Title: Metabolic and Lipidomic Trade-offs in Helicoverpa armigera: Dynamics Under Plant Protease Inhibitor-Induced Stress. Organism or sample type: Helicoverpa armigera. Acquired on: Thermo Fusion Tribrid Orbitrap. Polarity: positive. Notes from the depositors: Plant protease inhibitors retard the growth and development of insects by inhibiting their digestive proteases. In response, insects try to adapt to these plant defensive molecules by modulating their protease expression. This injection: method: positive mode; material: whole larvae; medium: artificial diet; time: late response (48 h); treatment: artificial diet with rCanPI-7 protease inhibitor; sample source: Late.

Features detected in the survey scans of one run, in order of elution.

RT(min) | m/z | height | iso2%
0.99 | 370.329 | 2.6e5 | -
0.99 | 608.397 | 2.5e5 | -
0.99 | 494.329 | 2.5e5 | -
0.99 | 663.331 | 2.4e5 | -
0.99 | 412.303 | 2.3e5 | -
0.99 | 258.277 | 2.1e5 | -
0.99 | 331.245 | 1.9e5 | -
0.99 | 418.270 | 1.6e5 | -
0.99 | 499.285 | 1.5e5 | -
0.99 | 508.300 | 1.4e5 | -
0.99 | 434.272 | 1.2e5 | -
0.99 | 453.782 | 1.0e5 | -
1.02 | 476.274 | 1.3e6 | -
1.02 | 598.376 | 1.2e6 | -
1.02 | 690.459 | 1.2e6 | -
1.02 | 646.433 | 1.1e6 | -
1.02 | 602.407 | 1.0e6 | -
1.02 | 476.319 | 1.0e6 | -
1.02 | 351.191 | 9.8e5 | -
1.02 | 425.227 | 8.0e5 | -
1.02 | 520.345 | 7.8e5 | -
1.02 | 574.308 | 7.0e5 | -
1.02 | 391.149 | 7.0e5 | -
1.02 | 445.324 | 7.0e5 | -
1.02 | 564.371 | 5.3e5 | -
1.02 | 348.308 | 5.3e5 | -
1.02 | 554.351 | 5.0e5 | -
1.02 | 402.246 | 3.9e5 | -
1.02 | 351.250 | 3.4e5 | -
1.02 | 349.175 | 2.3e5 | -
1.02 | 662.464 | 2.0e5 | -
1.02 | 433.217 | 1.9e5 | -
1.02 | 465.024 | 1.9e5 | -
1.02 | 555.232 | 1.8e5 | -
1.02 | 467.021 | 1.7e5 | -
1.02 | 439.227 | 1.6e5 | -
1.02 | 619.305 | 1.6e5 | -
1.02 | 514.251 | 1.6e5 | -
1.02 | 497.248 | 1.3e5 | -
1.02 | 259.204 | 1.3e5 | -
1.02 | 579.310 | 1.2e5 | -
1.02 | 377.170 | 1.1e5 | -
1.02 | 460.360 | 1.0e5 | -
1.02 | 792.563 | 9.5e4 | -
1.02 | 394.293 | 7.3e4 | -
1.05 | 558.381 | 1.2e6 | -
1.05 | 427.314 | 1.1e6 | -
1.05 | 514.355 | 9.9e5 | -
1.05 | 486.303 | 9.7e5 | -
1.05 | 383.217 | 5.7e5 | -
1.05 | 432.293 | 5.4e5 | -
1.05 | 381.201 | 4.5e5 | -
1.05 | 423.282 | 3.9e5 | -
1.05 | 409.253 | 3.7e5 | -
1.05 | 358.293 | 2.9e5 | -
1.05 | 395.204 | 2.8e5 | -
1.05 | 335.183 | 2.7e5 | -
1.05 | 388.266 | 2.7e5 | -
1.05 | 510.324 | 2.4e5 | -
1.05 | 469.276 | 2.2e5 | -
1.05 | 362.288 | 2.1e5 | -
1.05 | 618.438 | 1.9e5 | -
1.05 | 423.211 | 1.7e5 | -
1.05 | 516.267 | 1.4e5 | -
1.05 | 729.377 | 1.2e5 | -
1.05 | 413.213 | 8.7e4 | -
1.05 | 425.248 | 8.1e4 | -
1.08 | 362.324 | 1.4e6 | -
1.08 | 470.329 | 8.4e5 | -
1.08 | 453.164 | 7.8e5 | -
1.08 | 491.258 | 6.2e5 | -
1.08 | 274.286 | 5.8e5 | -
1.08 | 274.294 | 3.7e5 | -
1.08 | 503.308 | 3.0e5 | -
1.08 | 574.412 | 2.9e5 | -
1.08 | 451.266 | 2.6e5 | -
1.08 | 530.386 | 2.4e5 | -
1.08 | 356.254 | 2.2e5 | -
1.08 | 360.272 | 2.1e5 | -
1.08 | 486.360 | 1.9e5 | -
1.08 | 748.537 | 1.7e5 | -
1.08 | 274.310 | 1.6e5 | -
1.08 | 460.266 | 1.5e5 | -
1.08 | 259.168 | 1.5e5 | -
1.08 | 354.261 | 1.3e5 | -
1.08 | 650.526 | 1.2e5 | -
1.08 | 573.368 | 9.8e4 | -
1.08 | 526.392 | 8.9e4 | -
1.11 | 415.209 | 1.5e6 | -
1.11 | 275.271 | 1.5e6 | -
1.11 | 296.254 | 1.1e6 | -
1.11 | 323.183 | 1.0e6 | -
1.11 | 340.280 | 9.6e5 | -
1.11 | 275.266 | 6.8e5 | -
1.11 | 375.175 | 5.5e5 | -
1.11 | 427.243 | 4.3e5 | -
1.11 | 353.194 | 4.2e5 | -
1.11 | 382.277 | 4.1e5 | -
1.11 | 365.227 | 3.9e5 | -
1.11 | 616.459 | 3.7e5 | -
1.11 | 379.245 | 3.5e5 | -
1.11 | 528.407 | 3.2e5 | -
1.11 | 371.276 | 3.1e5 | -
1.11 | 660.485 | 2.8e5 | -
1.11 | 773.440 | 2.7e5 | -
1.11 | 363.211 | 2.7e5 | -
1.11 | 572.433 | 2.3e5 | -
1.11 | 704.511 | 2.1e5 | -
1.11 | 437.191 | 1.7e5 | -
1.11 | 471.253 | 1.1e5 | -
1.11 | 198.220 | 8.8e4 | -
1.11 | 417.222 | 8.7e4 | -
1.11 | 570.417 | 8.7e4 | -
1.14 | 274.289 | 4.5e5 | -
1.14 | 274.291 | 4.2e5 | -
1.14 | 274.299 | 3.3e5 | -
1.14 | 274.242 | 2.8e5 | -
1.14 | 274.248 | 1.9e5 | -
1.14 | 376.267 | 1.3e5 | -
1.14 | 442.334 | 1.0e5 | -
1.14 | 440.355 | 8.2e4 | -
1.17 | 375.154 | 2.5e5 | -
1.17 | 442.313 | 2.0e5 | -
1.17 | 484.381 | 1.4e5 | -
1.17 | 382.204 | 1.1e5 | -
1.17 | 337.102 | 1.1e5 | -
1.17 | 628.459 | 8.5e4 | -
1.17 | 672.485 | 8.4e4 | -
1.20 | 316.282 | 1.1e6 | -
1.20 | 359.180 | 6.6e5 | -
1.20 | 334.293 | 5.4e5 | -
1.20 | 411.269 | 4.4e5 | -
1.20 | 440.274 | 2.5e5 | -
1.20 | 305.209 | 2.3e5 | -
1.20 | 405.165 | 1.9e5 | -
1.20 | 407.238 | 1.7e5 | -
1.20 | 440.334 | 1.7e5 | -
1.20 | 542.350 | 1.6e5 | -
1.20 | 376.178 | 1.4e5 | -
1.20 | 720.506 | 1.4e5 | -
1.20 | 533.248 | 1.3e5 | -
1.20 | 512.318 | 1.0e5 | -
1.20 | 482.308 | 9.9e4 | -
1.20 | 490.277 | 9.6e4 | -
1.23 | 387.190 | 1.0e6 | -
1.23 | 450.318 | 7.0e5 | -
1.23 | 329.241 | 5.8e5 | -
1.23 | 494.284 | 4.4e5 | -
1.23 | 373.271 | 4.2e5 | -
1.23 | 343.293 | 3.3e5 | -
1.23 | 520.337 | 3.2e5 | -
1.23 | 432.308 | 3.2e5 | -
1.23 | 425.146 | 3.1e5 | -
1.23 | 475.290 | 2.6e5 | -
1.23 | 355.261 | 2.4e5 | -
1.23 | 676.480 | 2.0e5 | -
1.23 | 414.297 | 1.8e5 | -
1.23 | 511.206 | 1.8e5 | -
1.23 | 369.261 | 1.7e5 | -
1.23 | 473.250 | 1.2e5 | -
1.23 | 490.290 | 1.1e5 | -
1.23 | 365.275 | 9.8e4 | -
1.26 | 554.342 | 1.2e6 | 6
1.26 | 476.311 | 7.1e5 | -
1.26 | 498.324 | 6.0e5 | -
1.26 | 612.311 | 4.5e5 | -
1.26 | 367.243 | 4.4e5 | -
1.26 | 619.284 | 4.3e5 | -
1.26 | 359.255 | 3.4e5 | -
1.26 | 588.428 | 3.0e5 | -
1.26 | 564.363 | 2.6e5 | -
1.26 | 542.423 | 2.6e5 | -
1.26 | 632.454 | 2.3e5 | -
1.26 | 718.527 | 2.2e5 | -
1.26 | 409.172 | 2.1e5 | -
1.26 | 498.397 | 1.7e5 | -
1.26 | 762.552 | 1.7e5 | -
1.26 | 636.310 | 1.6e5 | -
1.26 | 978.615 | 1.5e5 | -
1.26 | 576.323 | 1.4e5 | -
1.26 | 442.350 | 1.3e5 | -
1.26 | 300.287 | 1.3e5 | -
1.26 | 530.285 | 1.2e5 | -
1.26 | 500.340 | 1.1e5 | -
1.26 | 288.296 | 1.0e5 | -
1.26 | 467.798 | 9.2e4 | -
1.26 | 432.248 | 8.8e4 | -
1.26 | 633.240 | 8.5e4 | -
1.26 | 309.204 | 8.2e4 | -
1.26 | 391.281 | 7.8e4 | -
1.26 | 576.303 | 7.1e4 | -
1.29 | 277.214 | 1.5e6 | -
1.29 | 256.262 | 1.3e6 | -
1.29 | 846.537 | 1.2e6 | 12
1.29 | 254.246 | 9.3e5 | -
1.29 | 463.254 | 7.7e5 | -
1.29 | 890.563 | 7.5e5 | 17
1.29 | 544.263 | 7.4e5 | -
1.29 | 454.298 | 5.9e5 | -
1.29 | 617.266 | 4.6e5 | -
1.29 | 408.272 | 4.4e5 | -
1.29 | 934.589 | 3.7e5 | -
1.29 | 601.274 | 3.4e5 | -
1.29 | 630.475 | 3.3e5 | -
1.29 | 544.402 | 2.9e5 | -
1.29 | 332.314 | 2.9e5 | -
1.29 | 381.224 | 2.8e5 | -
1.29 | 674.501 | 2.7e5 | -
1.29 | 432.285 | 2.4e5 | -
1.29 | 500.376 | 2.1e5 | -
1.29 | 478.326 | 1.5e5 | -
1.29 | 312.251 | 1.2e5 | -
1.29 | 445.785 | 1.2e5 | -
1.29 | 344.241 | 1.1e5 | -
1.29 | 513.398 | 1.1e5 | -
1.29 | 469.262 | 1.1e5 | -
1.29 | 299.256 | 1.0e5 | -
1.29 | 580.357 | 1.0e5 | -
1.29 | 513.300 | 7.9e4 | -
1.29 | 283.225 | 7.3e4 | -
1.29 | 566.245 | 7.1e4 | -
1.29 | 501.300 | 6.8e4 | -
1.29 | 564.227 | 6.8e4 | -
1.33 | 577.274 | 1.2e6 | 7
1.33 | 330.262 | 6.3e5 | -
1.33 | 586.449 | 3.1e5 | -
1.33 | 663.287 | 2.5e5 | -
1.33 | 850.568 | 2.4e5 | -
1.33 | 562.346 | 2.4e5 | -
1.33 | 456.314 | 2.4e5 | -
1.33 | 424.243 | 2.1e5 | -
1.33 | 421.217 | 2.0e5 | -
1.33 | 434.301 | 1.4e5 | -
1.33 | 478.335 | 1.3e5 | -
1.33 | 360.308 | 1.3e5 | -
1.33 | 647.446 | 1.3e5 | -
1.33 | 488.272 | 1.2e5 | -
1.33 | 639.248 | 1.2e5 | -
1.33 | 894.594 | 1.1e5 | -
1.33 | 723.416 | 1.1e5 | -
1.33 | 423.772 | 9.9e4 | -
1.33 | 483.290 | 9.8e4 | -
1.33 | 776.474 | 9.1e4 | -
1.33 | 288.297 | 9.0e4 | -
1.33 | 863.542 | 9.0e4 | -
1.33 | 357.199 | 8.8e4 | -
1.33 | 823.439 | 8.3e4 | -
1.33 | 450.287 | 8.2e4 | -
1.36 | 313.235 | 1.2e6 | -
1.36 | 315.251 | 1.0e6 | -
1.36 | 435.232 | 8.4e5 | -
1.36 | 806.542 | 5.6e5 | 11
1.36 | 451.206 | 4.0e5 | -
1.36 | 542.246 | 3.0e5 | -
1.36 | 649.461 | 2.6e5 | -
1.36 | 413.251 | 2.3e5 | -
1.36 | 261.220 | 2.1e5 | -
1.36 | 330.298 | 1.5e5 | -
1.36 | 747.461 | 1.5e5 | -
1.36 | 338.266 | 1.5e5 | -
1.36 | 710.347 | 1.4e5 | -
1.36 | 456.350 | 1.3e5 | -
1.36 | 651.477 | 1.2e5 | -
1.36 | 878.533 | 1.0e5 | -
1.36 | 902.600 | 7.1e4 | -
1.39 | 670.433 | 1.2e6 | 5
1.39 | 516.305 | 1.2e6 | -
1.39 | 307.225 | 9.8e5 | -
1.39 | 762.516 | 6.8e5 | 10
1.39 | 355.256 | 4.9e5 | -
1.39 | 395.240 | 4.1e5 | -
1.39 | 347.217 | 3.5e5 | -
1.39 | 673.459 | 3.4e5 | -
1.39 | 252.230 | 3.1e5 | -
1.39 | 322.272 | 2.5e5 | -
1.39 | 749.477 | 2.5e5 | -
1.39 | 325.235 | 2.4e5 | -
1.39 | 363.191 | 2.2e5 | -
1.39 | 474.258 | 2.0e5 | -
1.39 | 520.298 | 1.9e5 | -
1.39 | 409.277 | 1.9e5 | -
1.39 | 260.257 | 1.5e5 | -
1.39 | 539.258 | 1.3e5 | -
1.39 | 688.423 | 1.3e5 | -
1.39 | 370.293 | 1.3e5 | -
1.39 | 804.461 | 1.2e5 | -
1.39 | 362.264 | 1.2e5 | -
1.39 | 447.270 | 1.1e5 | -
1.39 | 732.448 | 1.1e5 | -
1.39 | 377.239 | 1.1e5 | -
1.39 | 373.292 | 1.0e5 | -
1.39 | 689.433 | 9.9e4 | -
1.39 | 680.476 | 7.3e4 | -
1.42 | 674.464 | 8.8e5 | -
1.42 | 501.280 | 8.4e5 | 6
1.42 | 718.490 | 8.2e5 | -
1.42 | 304.298 | 7.2e5 | -
1.42 | 837.507 | 7.1e5 | 11
1.42 | 626.407 | 6.6e5 | -
1.42 | 471.235 | 4.0e5 | -
1.42 | 359.214 | 2.9e5 | -
1.42 | 454.290 | 2.6e5 | -
1.42 | 507.268 | 2.5e5 | -
1.42 | 582.381 | 2.5e5 | -
1.42 | 504.305 | 2.3e5 | -
1.42 | 413.285 | 2.0e5 | -
1.42 | 807.461 | 1.3e5 | -
1.42 | 835.492 | 1.2e5 | -
1.42 | 332.277 | 1.2e5 | -
1.42 | 400.339 | 9.1e4 | -
1.42 | 489.257 | 8.7e4 | -
1.42 | 375.188 | 8.3e4 | -
1.42 | 853.481 | 7.9e4 | -
1.42 | 427.201 | 7.7e4 | -
1.42 | 778.547 | 7.3e4 | -
1.42 | 529.250 | 7.2e4 | -
1.42 | 289.214 | 7.2e4 | -
1.42 | 559.334 | 6.9e4 | -
1.45 | 630.438 | 5.5e5 | -
1.45 | 509.190 | 4.1e5 | -
1.45 | 376.340 | 2.3e5 | -
1.45 | 488.261 | 2.0e5 | -
1.45 | 733.482 | 1.8e5 | -
1.45 | 493.216 | 1.7e5 | -
1.45 | 734.522 | 1.5e5 | -
1.45 | 532.324 | 1.5e5 | -
1.45 | 935.508 | 1.0e5 | -
1.45 | 644.397 | 8.6e4 | -
1.45 | 538.287 | 8.3e4 | -
1.45 | 553.274 | 7.7e4 | -
1.48 | 545.319 | 3.9e5 | -
1.48 | 690.496 | 2.3e5 | -
1.48 | 1039.511 | 1.5e5 | -
1.48 | 828.531 | 1.1e5 | -
1.48 | 571.284 | 8.5e4 | -
1.48 | 365.206 | 7.6e4 | -
1.51 | 589.381 | 1.3e6 | 8
1.51 | 483.271 | 1.1e6 | 6
1.51 | 546.339 | 6.3e5 | -
1.51 | 393.258 | 6.3e5 | -
1.51 | 407.217 | 6.1e5 | -
1.51 | 514.287 | 4.6e5 | -
1.51 | 586.413 | 4.4e5 | -
1.51 | 542.386 | 3.6e5 | -
1.51 | 409.232 | 2.6e5 | -
1.51 | 532.300 | 2.3e5 | -
1.51 | 343.257 | 2.3e5 | -
1.51 | 656.386 | 1.9e5 | -
1.51 | 592.321 | 1.8e5 | -
1.51 | 697.449 | 1.7e5 | -
1.51 | 719.463 | 1.3e5 | -
1.51 | 414.319 | 1.3e5 | -
1.51 | 530.261 | 1.3e5 | -
1.51 | 644.491 | 1.3e5 | -
1.51 | 342.298 | 1.1e5 | -
1.51 | 576.303 | 7.9e4 | -
1.51 | 638.326 | 7.5e4 | -
1.55 | 523.263 | 1.4e6 | -
1.55 | 391.243 | 1.4e6 | -
1.55 | 351.251 | 1.4e6 | -
1.55 | 496.264 | 5.0e5 | -
1.55 | 609.397 | 4.9e5 | -
1.55 | 602.444 | 4.0e5 | -
1.55 | 560.329 | 3.7e5 | -
1.55 | 653.423 | 3.6e5 | -
1.55 | 646.470 | 3.6e5 | -
1.55 | 450.259 | 3.1e5 | -
1.55 | 498.360 | 2.9e5 | -
1.55 | 675.436 | 2.5e5 | -
1.55 | 496.300 | 1.9e5 | -
1.55 | 919.512 | 1.7e5 | -
1.55 | 688.517 | 9.9e4 | -
1.55 | 642.475 | 9.9e4 | -
1.55 | 686.501 | 8.7e4 | -
1.55 | 342.261 | 8.6e4 | -
1.55 | 344.313 | 7.8e4 | -
1.55 | 489.311 | 7.1e4 | -
1.58 | 587.384 | 5.9e5 | -
1.58 | 631.410 | 5.0e5 | -
1.58 | 641.263 | 4.2e5 | -
1.58 | 390.355 | 4.2e5 | -
1.58 | 333.201 | 3.4e5 | -
1.58 | 558.418 | 3.0e5 | -
1.58 | 454.334 | 2.8e5 | -
1.58 | 304.282 | 2.1e5 | -
1.58 | 396.308 | 1.6e5 | -
1.58 | 324.286 | 1.4e5 | -
1.58 | 600.464 | 1.4e5 | -
1.58 | 556.439 | 1.1e5 | -
1.58 | 521.249 | 1.1e5 | -
1.58 | 815.486 | 8.7e4 | -
1.58 | 598.449 | 8.5e4 | -
1.61 | 619.282 | 1.2e6 | 9
1.61 | 564.302 | 5.5e5 | -
1.61 | 565.371 | 5.1e5 | -
1.61 | 381.272 | 4.5e5 | -
1.61 | 410.287 | 4.1e5 | -
1.61 | 514.392 | 1.7e5 | -
1.61 | 403.254 | 1.4e5 | -
1.61 | 481.256 | 1.2e5 | -
